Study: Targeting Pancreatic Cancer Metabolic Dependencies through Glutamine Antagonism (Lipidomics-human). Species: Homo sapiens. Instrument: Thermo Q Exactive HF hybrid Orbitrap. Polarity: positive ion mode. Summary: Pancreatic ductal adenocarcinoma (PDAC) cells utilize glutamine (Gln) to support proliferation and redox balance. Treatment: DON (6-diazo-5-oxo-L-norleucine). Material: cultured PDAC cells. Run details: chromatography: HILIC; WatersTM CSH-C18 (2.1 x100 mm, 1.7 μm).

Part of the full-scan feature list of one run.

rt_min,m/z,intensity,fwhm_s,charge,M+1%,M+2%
11.87,138.0663,4.1e4,15,-,-,-
11.87,109.0764,3.8e4,8,-,-,-
11.87,124.0413,3.5e4,7,-,-,-
11.87,77.7864,2.8e4,15,-,-,-
11.87,266.1235,2.6e4,11,-,-,-
11.89,116.0345,2.2e5,22,-,-,-
11.89,77.7515,1.6e5,6,-,-,-
11.89,77.7638,1.2e5,9,-,-,-
11.89,92.0470,1.2e5,22,-,-,-
11.89,121.4249,9.9e4,5,-,-,-
11.89,77.7193,9.0e4,11,-,-,-
11.89,485.7046,4.7e4,9,-,-,-
11.89,140.9972,4.2e4,29,-,-,-
11.89,184.1410,4.0e4,9,-,-,-
11.89,88.0605,3.6e4,30,-,-,-
11.89,93.4695,3.0e4,6,-,-,-
11.91,121.4908,2.0e5,6,-,-,-
11.91,121.4690,1.1e5,5,-,-,-
11.91,485.8817,1.1e5,6,-,-,-
11.91,184.1635,9.5e4,18,-,-,-
11.91,178.0086,8.2e4,11,-,-,-
11.91,227.1138,7.7e4,15,-,-,-
11.91,134.0729,4.4e4,17,-,-,-
11.91,160.0967,4.4e4,15,-,-,-
11.91,204.2205,3.9e4,18,-,-,-
11.91,93.0409,3.7e4,26,-,-,-
11.91,156.1473,2.9e4,25,-,-,-
11.91,121.0450,2.7e4,11,-,-,-
11.93,77.7639,1.2e5,9,-,-,-
11.93,185.0325,8.9e4,5,-,-,-
11.93,184.0317,7.1e4,10,-,-,-
11.93,479.0743,5.7e4,7,-,-,-
11.93,77.7552,4.5e4,49,-,-,-
11.93,157.0612,3.6e4,14,-,-,-
11.93,121.4960,3.4e4,17,-,-,-
11.93,139.0487,2.6e4,53,-,-,-
11.93,417.1420,2.6e4,7,-,-,-
11.95,110.0576,2.0e5,5,-,-,-
11.95,110.0921,1.8e5,9,-,-,-
11.95,165.1256,1.6e5,9,-,-,-
11.95,196.0391,1.2e5,14,-,-,-
11.95,84.0815,1.1e5,34,-,-,-
11.95,81.0454,1.1e5,9,-,-,-
11.95,100.0561,1.1e5,16,-,-,-
11.95,77.7642,9.9e4,9,-,-,-
11.95,125.0824,4.3e4,34,-,-,-
11.95,279.0930,4.0e4,34,-,-,-
11.95,87.0528,3.4e4,17,-,-,-
11.95,228.2324,2.8e4,24,-,-,-
11.95,376.1756,2.8e4,14,-,-,-
11.95,128.9537,2.5e4,10,-,-,-
11.95,120.0951,2.4e4,24,-,-,-
11.97,110.0507,2.0e5,26,-,-,-
11.97,165.0495,1.9e5,27,-,-,-
11.97,121.4928,1.8e5,6,-,-,-
11.97,178.0587,1.6e5,20,-,-,-
11.97,77.7187,1.2e5,21,-,-,-
11.97,485.8902,7.7e4,23,-,-,-
11.97,187.0701,6.9e4,19,-,-,-
11.97,421.1107,6.1e4,8,-,-,-
11.97,184.0361,5.1e4,10,-,-,-
11.97,272.1716,3.5e4,14,-,-,-
11.97,184.1265,3.3e4,22,-,-,-
11.97,156.5408,2.6e4,28,-,-,-
11.97,93.4716,2.4e4,25,-,-,-
11.99,238.0450,2.2e5,10,-,-,-
11.99,77.7525,1.5e5,11,-,-,-
11.99,77.7303,1.1e5,6,-,-,-
11.99,195.0028,4.8e4,11,-,-,-
11.99,184.1388,4.2e4,9,-,-,-
11.99,485.7129,3.7e4,22,-,-,-
12.02,198.0527,1.6e5,14,-,-,-
12.02,79.0438,1.3e5,14,-,-,-
12.02,77.7634,1.1e5,13,-,-,-
12.02,367.1640,7.7e4,18,-,-,-
12.02,399.1287,5.8e4,11,-,-,-
12.02,185.0233,4.9e4,12,-,-,-
12.02,166.0973,4.8e4,17,-,-,-
12.02,285.1188,4.5e4,23,-,-,-
12.02,173.0209,4.0e4,18,-,-,-
12.02,241.1544,3.1e4,19,-,-,-
12.02,536.0712,3.0e4,16,-,-,-
12.04,121.4484,1.7e5,8,-,-,-
12.04,111.0687,1.1e5,22,-,-,-
12.04,102.0717,1.1e5,23,-,-,-
12.04,485.8843,8.9e4,9,-,-,-
12.04,117.0824,5.8e4,28,-,-,-
12.04,167.0923,5.7e4,22,-,-,-
12.04,150.0139,4.6e4,18,-,-,-
12.04,155.6145,4.4e4,20,-,-,-
12.04,165.9824,4.2e4,36,-,-,-
12.04,277.0342,4.2e4,10,-,-,-
12.04,451.0804,4.0e4,10,-,-,-
12.04,80.9741,3.7e4,10,-,-,-
12.04,288.1190,3.5e4,13,-,-,-
12.04,271.1037,3.3e4,20,-,-,-
12.04,143.0110,2.7e4,41,-,-,-
12.04,347.2430,2.4e4,10,-,-,-
12.06,77.7305,1.0e5,6,-,-,-
12.06,226.0500,5.2e4,17,-,-,-
12.06,249.0390,3.1e4,8,-,-,-
12.06,486.0693,2.9e4,14,-,-,-
12.06,213.0944,2.6e4,13,-,-,-
12.08,112.0873,1.2e5,40,-,-,-
12.08,82.0531,9.3e4,20,-,-,-
12.08,428.1789,4.0e4,8,-,-,-
12.08,327.0626,3.5e4,13,-,-,-
12.08,86.0648,3.4e4,16,-,-,-
12.08,309.1292,3.0e4,14,-,-,-
12.08,177.1121,2.7e4,14,-,-,-
12.10,89.0685,1.7e5,33,-,-,-
12.10,121.4469,1.3e5,5,-,-,-
12.10,185.0237,6.9e4,8,-,-,-
12.10,489.1140,6.2e4,14,-,-,-
12.10,530.1142,4.3e4,8,-,-,-
12.10,234.0253,3.0e4,18,-,-,-
12.10,109.0765,3.0e4,57,-,-,-
12.10,480.0294,2.9e4,14,-,-,-
12.12,111.0557,2.1e5,23,-,-,-
12.12,194.0849,9.9e4,43,-,-,-
12.12,353.0143,9.7e4,22,-,-,-
12.12,212.1507,8.6e4,38,-,-,-
12.12,458.0472,7.8e4,10,-,-,-
12.12,520.1065,7.4e4,14,-,-,-
12.12,204.0866,6.8e4,13,-,-,-
12.12,184.0431,5.8e4,7,-,-,-
12.12,252.1075,5.3e4,13,-,-,-
12.12,165.1134,4.4e4,23,-,-,-
12.12,156.1005,3.2e4,27,-,-,-
12.12,156.0518,2.9e4,18,-,-,-
12.14,420.1006,2.2e5,10,1,11,-
12.14,121.4927,1.5e5,8,-,-,-
12.14,121.4490,1.4e5,7,-,-,-
12.14,117.0762,1.0e5,29,-,-,-
12.14,121.4705,9.7e4,10,-,-,-
12.14,77.7527,9.6e4,7,-,-,-
12.14,498.1237,8.9e4,12,-,-,-
12.14,667.0560,6.9e4,22,-,-,-
12.14,118.0666,5.9e4,30,-,-,-
12.14,548.0754,4.7e4,13,-,-,-
12.14,288.1189,3.8e4,18,-,-,-
12.14,202.1805,3.6e4,35,-,-,-
12.14,360.1493,3.5e4,33,-,-,-
12.14,213.0402,3.4e4,13,-,-,-
12.14,283.1747,3.2e4,37,-,-,-
12.14,519.1260,3.2e4,10,-,-,-
12.14,519.1789,3.1e4,13,-,-,-
12.14,107.0473,3.0e4,10,-,-,-
12.14,424.1079,2.7e4,8,-,-,-
12.17,213.0159,2.1e5,19,-,-,-
12.17,110.0514,1.3e5,12,-,-,-
12.17,165.0509,1.3e5,24,-,-,-
12.17,77.7295,1.2e5,14,-,-,-
12.17,307.9959,9.2e4,7,-,-,-
12.17,526.0937,8.3e4,14,-,-,-
12.17,106.0312,8.2e4,16,-,-,-
12.17,230.0424,7.4e4,19,-,-,-
12.17,85.0404,4.3e4,22,-,-,-
12.17,113.0713,4.0e4,15,-,-,-
12.17,290.0801,2.7e4,24,-,-,-
12.17,344.2274,2.4e4,27,-,-,-
12.19,360.1160,2.3e5,14,-,-,-
12.19,629.1096,1.5e5,15,-,-,-
12.19,325.0427,1.2e5,20,-,-,-
12.19,308.1894,1.1e5,8,-,-,-
12.19,393.0353,1.0e5,24,-,-,-
12.19,394.0315,8.7e4,26,-,-,-
12.19,287.0637,6.6e4,17,-,-,-
12.19,309.0889,6.2e4,18,-,-,-
12.19,428.0359,6.0e4,24,-,-,-
12.19,166.0976,5.0e4,9,-,-,-
12.19,138.0551,5.0e4,24,-,-,-
12.19,114.0553,4.9e4,23,-,-,-
12.19,290.0200,4.7e4,13,-,-,-
12.19,608.0883,4.7e4,17,-,-,-
12.19,145.0610,4.5e4,13,-,-,-
12.19,216.0145,4.1e4,14,-,-,-
12.19,195.0056,3.8e4,18,-,-,-
12.19,177.0332,3.4e4,15,-,-,-
12.19,70.0659,3.4e4,18,-,-,-
12.19,300.2015,3.1e4,38,-,-,-
12.19,127.1232,3.1e4,20,-,-,-
12.19,375.0246,2.8e4,28,-,-,-
12.19,339.3447,2.7e4,14,-,-,-
12.19,207.1240,2.6e4,12,-,-,-
12.19,419.0320,2.5e4,10,-,-,-
12.21,120.1023,1.9e5,76,-,-,-
12.21,96.0450,1.0e5,17,-,-,-
12.21,332.0849,8.4e4,17,-,-,-
12.21,651.0912,7.8e4,17,-,-,-
12.21,217.0819,6.9e4,18,-,-,-
12.21,622.1417,5.8e4,19,-,-,-
12.21,163.1332,3.8e4,56,-,-,-
12.21,673.0735,2.7e4,18,-,-,-
12.21,115.0393,2.6e4,15,-,-,-
12.21,121.5033,2.6e4,15,-,-,-
12.21,660.0883,2.6e4,24,-,-,-
12.21,171.0765,2.5e4,13,-,-,-
12.23,314.9560,1.1e5,17,-,-,-
12.23,121.4920,1.1e5,10,-,-,-
